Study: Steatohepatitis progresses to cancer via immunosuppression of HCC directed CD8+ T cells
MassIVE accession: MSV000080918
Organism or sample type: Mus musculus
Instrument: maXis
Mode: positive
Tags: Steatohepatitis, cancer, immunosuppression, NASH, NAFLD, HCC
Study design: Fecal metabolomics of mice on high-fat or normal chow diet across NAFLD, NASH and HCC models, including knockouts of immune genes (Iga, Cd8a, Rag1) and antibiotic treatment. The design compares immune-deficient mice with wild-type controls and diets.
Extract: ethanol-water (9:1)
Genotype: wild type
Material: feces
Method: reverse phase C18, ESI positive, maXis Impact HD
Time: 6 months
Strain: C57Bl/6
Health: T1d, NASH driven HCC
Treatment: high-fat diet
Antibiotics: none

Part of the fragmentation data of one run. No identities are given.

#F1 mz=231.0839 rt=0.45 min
85.0329 | 107 / 86.1000 | 133 / 119.0691 | 84 / 128.0889 | 75 / 134.0622 | 96 / 152.0721 | 84 / 180.0200 | 78 / 186.0067 | 72 / 192.0427 | 90 / 197.1286 | 72 / 214.1201 | 93 / 215.0978 | 81 / 216.0527 | 84 / 231.0824 | 999

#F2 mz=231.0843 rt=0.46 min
98.0942 | 99 / 103.0261 | 83 / 118.0842 | 71 / 127.0843 | 68 / 130.0479 | 85 / 132.1025 | 61 / 143.0327 | 61 / 143.9861 | 71 / 161.0836 | 64 / 167.0275 | 106 / 176.0243 | 76 / 214.0641 | 76 / 215.0318 | 87 / 231.0854 | 999

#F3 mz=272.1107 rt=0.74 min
84.0821 | 85 / 93.0724 | 56 / 129.1060 | 65 / 130.0552 | 72 / 150.9639 | 67 / 168.1102 | 83 / 187.0227 | 76 / 207.1109 | 70 / 213.1241 | 56 / 221.0810 | 56 / 226.0462 | 76 / 239.0677 | 61 / 264.1367 | 63 / 272.1105 | 999

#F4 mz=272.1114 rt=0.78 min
84.0475 | 73 / 116.0726 | 200 / 140.0791 | 79 / 142.9978 | 100 / 149.0616 | 79 / 155.0813 | 79 / 159.0376 | 88 / 161.0266 | 106 / 195.0826 | 73 / 207.2159 | 82 / 228.8759 | 73 / 253.1259 | 76 / 256.0575 | 82 / 272.1098 | 999

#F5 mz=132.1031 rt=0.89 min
86.0992 | 401 / 87.1015 | 57 / 100.9437 | 60 / 102.9707 | 51 / 103.0562 | 104 / 106.0222 | 57 / 115.0378 | 128 / 132.1028 | 999

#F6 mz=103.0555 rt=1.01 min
86.0678 | 173 / 103.0548 | 999

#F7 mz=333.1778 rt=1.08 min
112.0302 | 166 / 120.0835 | 688 / 166.0874 | 999 / 170.0526 | 166 / 171.0677 | 166 / 189.1619 | 185 / 217.0788 | 320 / 219.0787 | 158 / 228.1287 | 162 / 242.1547 | 171 / 313.2112 | 189 / 317.1501 | 180 / 317.1664 | 166 / 331.2596 | 400

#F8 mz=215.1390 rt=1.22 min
113.0143 | 166 / 116.0696 | 460 / 118.0871 | 606 / 168.9908 | 133 / 171.1437 | 260 / 192.0805 | 286 / 196.0950 | 153 / 197.0826 | 173 / 198.1120 | 679 / 200.1230 | 353 / 201.0331 | 127 / 202.1438 | 413 / 209.9805 | 153 / 215.1387 | 999

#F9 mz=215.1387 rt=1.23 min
100.0766 | 274 / 118.0848 | 165 / 125.1019 | 171 / 136.0925 | 189 / 144.0868 | 158 / 152.1064 | 183 / 164.9096 | 158 / 173.0507 | 201 / 178.9853 | 183 / 185.0931 | 171 / 198.0721 | 195 / 198.1142 | 250 / 200.1220 | 213 / 215.1356 | 999

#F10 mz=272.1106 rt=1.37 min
123.0817 | 47 / 133.0639 | 49 / 145.0945 | 43 / 157.1312 | 106 / 159.0272 | 121 / 166.0552 | 49 / 173.0902 | 86 / 175.1207 | 53 / 186.0599 | 49 / 208.0382 | 44 / 220.1269 | 49 / 262.0925 | 50 / 270.1299 | 44 / 272.1095 | 999

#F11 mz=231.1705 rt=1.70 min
86.0986 | 847 / 87.1003 | 46 / 118.0879 | 20 / 132.1040 | 66 / 185.1612 | 26 / 187.1430 | 44 / 213.1479 | 27 / 215.1366 | 22 / 231.1701 | 999

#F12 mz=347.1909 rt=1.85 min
86.0986 | 850 / 126.0577 | 438 / 132.1024 | 505 / 185.1653 | 531 / 188.1018 | 460 / 189.0883 | 464 / 200.1398 | 564 / 201.1248 | 646 / 213.1610 | 713 / 216.0956 | 683 / 217.0813 | 999 / 329.1837 | 487 / 330.1678 | 587 / 347.1876 | 773

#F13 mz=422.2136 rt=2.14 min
116.0719 | 375 / 120.0824 | 330 / 126.0560 | 512 / 132.1020 | 298 / 219.1360 | 516 / 243.1336 | 285 / 260.1599 | 282 / 272.1227 | 269 / 285.1440 | 272 / 302.1732 | 285 / 403.2136 | 375 / 404.2013 | 403 / 420.2144 | 355 / 422.2136 | 999

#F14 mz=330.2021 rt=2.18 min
86.0993 | 798 / 116.0737 | 345 / 183.1494 | 244 / 187.1100 | 333 / 197.1298 | 318 / 199.1814 | 273 / 201.0856 | 348 / 214.1225 | 455 / 215.1019 | 515 / 215.1318 | 281 / 217.1215 | 430 / 229.1530 | 845 / 328.2232 | 251 / 330.1987 | 999

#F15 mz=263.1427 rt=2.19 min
84.0830 | 72 / 86.0984 | 719 / 116.0731 | 45 / 144.0793 | 40 / 147.1155 | 35 / 150.0587 | 366 / 159.0928 | 107 / 169.1362 | 40 / 215.1368 | 49 / 217.1413 | 40 / 245.0947 | 85 / 245.1367 | 43 / 246.0791 | 37 / 263.1410 | 999

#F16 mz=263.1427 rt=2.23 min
86.0988 | 708 / 87.1024 | 85 / 104.0542 | 254 / 110.0757 | 72 / 120.0818 | 999 / 129.1044 | 59 / 132.1017 | 135 / 146.0607 | 100 / 150.0594 | 146 / 159.0942 | 60 / 188.0732 | 183 / 189.0738 | 58 / 215.1410 | 92 / 263.1419 | 681

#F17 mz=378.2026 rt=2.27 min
86.1001 | 80 / 116.0723 | 352 / 120.0867 | 58 / 136.0766 | 844 / 137.0790 | 63 / 147.0429 | 98 / 188.1079 | 57 / 217.1344 | 82 / 246.1140 | 99 / 263.1388 | 909 / 264.1437 | 80 / 279.1337 | 350 / 280.1346 | 60 / 378.2020 | 999

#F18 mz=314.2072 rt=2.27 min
86.0994 | 592 / 116.0715 | 748 / 169.1329 | 155 / 173.1287 | 188 / 175.1167 | 130 / 182.1247 | 127 / 199.1444 | 830 / 199.1802 | 243 / 203.1383 | 163 / 215.1384 | 620 / 227.1741 | 312 / 229.1580 | 132 / 305.1389 | 113 / 314.2075 | 999

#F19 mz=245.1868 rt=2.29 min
84.0825 | 24 / 86.0987 | 999 / 87.0995 | 23 / 102.0409 | 40 / 118.0889 | 32 / 129.1045 | 46 / 132.1035 | 80 / 175.1003 | 23 / 175.1177 | 21 / 199.1817 | 59 / 201.1192 | 30 / 227.1840 | 36 / 245.1856 | 795

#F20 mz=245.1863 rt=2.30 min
86.0988 | 999 / 87.1013 | 53 / 132.1033 | 45 / 199.1824 | 56 / 245.1861 | 986

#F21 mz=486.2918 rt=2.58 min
86.0994 | 161 / 157.1000 | 129 / 157.1345 | 88 / 185.0940 | 60 / 187.1069 | 85 / 201.1253 | 88 / 215.1402 | 999 / 216.1446 | 60 / 243.1296 | 53 / 272.1613 | 59 / 302.1702 | 311 / 468.2873 | 66 / 484.3066 | 67 / 486.2910 | 675

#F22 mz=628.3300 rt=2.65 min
127.0903 | 46 / 141.1025 | 50 / 155.0820 | 111 / 186.1234 | 176 / 187.0719 | 76 / 214.1187 | 61 / 243.1372 | 74 / 256.1304 | 60 / 284.1249 | 328 / 302.1368 | 67 / 318.1629 | 53 / 415.2198 | 999 / 416.2226 | 202 / 628.3304 | 814

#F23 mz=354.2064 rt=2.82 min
86.0984 | 999 / 102.0540 | 334 / 110.0704 | 665 / 120.0820 | 293 / 169.1313 | 285 / 181.1022 | 259 / 197.1295 | 702 / 213.1255 | 567 / 215.1374 | 387 / 251.1500 | 511 / 322.7017 | 289 / 345.1771 | 244 / 352.1938 | 894 / 354.2045 | 282

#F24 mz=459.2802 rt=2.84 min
86.0986 | 873 / 136.0756 | 325 / 178.0864 | 491 / 201.1242 | 628 / 215.1399 | 735 / 228.1353 | 283 / 229.1184 | 296 / 229.1559 | 536 / 231.1703 | 284 / 337.1775 | 686 / 342.2041 | 575 / 457.2260 | 545 / 457.2657 | 536 / 459.2817 | 999

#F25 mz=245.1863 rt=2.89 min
84.0835 | 202 / 86.0989 | 999 / 131.0899 | 145 / 132.1105 | 140 / 143.1332 | 182 / 146.1170 | 305 / 152.0694 | 231 / 161.0582 | 145 / 171.1485 | 145 / 199.1792 | 223 / 200.0799 | 165 / 200.1064 | 169 / 205.1432 | 153 / 245.1839 | 917

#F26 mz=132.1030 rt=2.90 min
86.0993 | 973 / 87.1015 | 83 / 97.9948 | 100 / 99.0227 | 72 / 103.0282 | 112 / 113.9668 | 63 / 132.1028 | 999

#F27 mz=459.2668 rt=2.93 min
86.0983 | 164 / 169.1347 | 69 / 197.1268 | 78 / 213.1257 | 52 / 215.1394 | 999 / 216.1410 | 115 / 217.1188 | 206 / 229.1536 | 75 / 243.1360 | 132 / 337.1717 | 85 / 342.2031 | 152 / 441.2174 | 64 / 457.2414 | 79 / 459.2670 | 117

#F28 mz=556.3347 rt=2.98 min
86.0989 | 190 / 116.0731 | 71 / 136.0780 | 92 / 185.0924 | 184 / 186.0963 | 75 / 213.0898 | 82 / 213.1273 | 169 / 215.1393 | 970 / 216.1405 | 216 / 229.1558 | 156 / 330.1671 | 339 / 342.2003 | 91 / 553.3314 | 124 / 556.3336 | 999

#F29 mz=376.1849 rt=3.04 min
86.0980 | 247 / 104.0548 | 75 / 116.0722 | 203 / 120.0842 | 82 / 166.0482 | 102 / 215.1423 | 80 / 217.1351 | 126 / 233.1655 | 88 / 243.1339 | 317 / 244.1655 | 85 / 261.1521 | 78 / 279.1289 | 112 / 374.2258 | 176 / 376.1844 | 999

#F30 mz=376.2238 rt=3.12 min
86.0982 | 538 / 116.0710 | 491 / 120.0839 | 435 / 143.1169 | 221 / 172.1174 | 378 / 205.0970 | 259 / 217.1372 | 898 / 244.1663 | 210 / 245.1311 | 221 / 246.1362 | 296 / 261.1564 | 345 / 263.1388 | 673 / 374.2122 | 208 / 376.2212 | 999
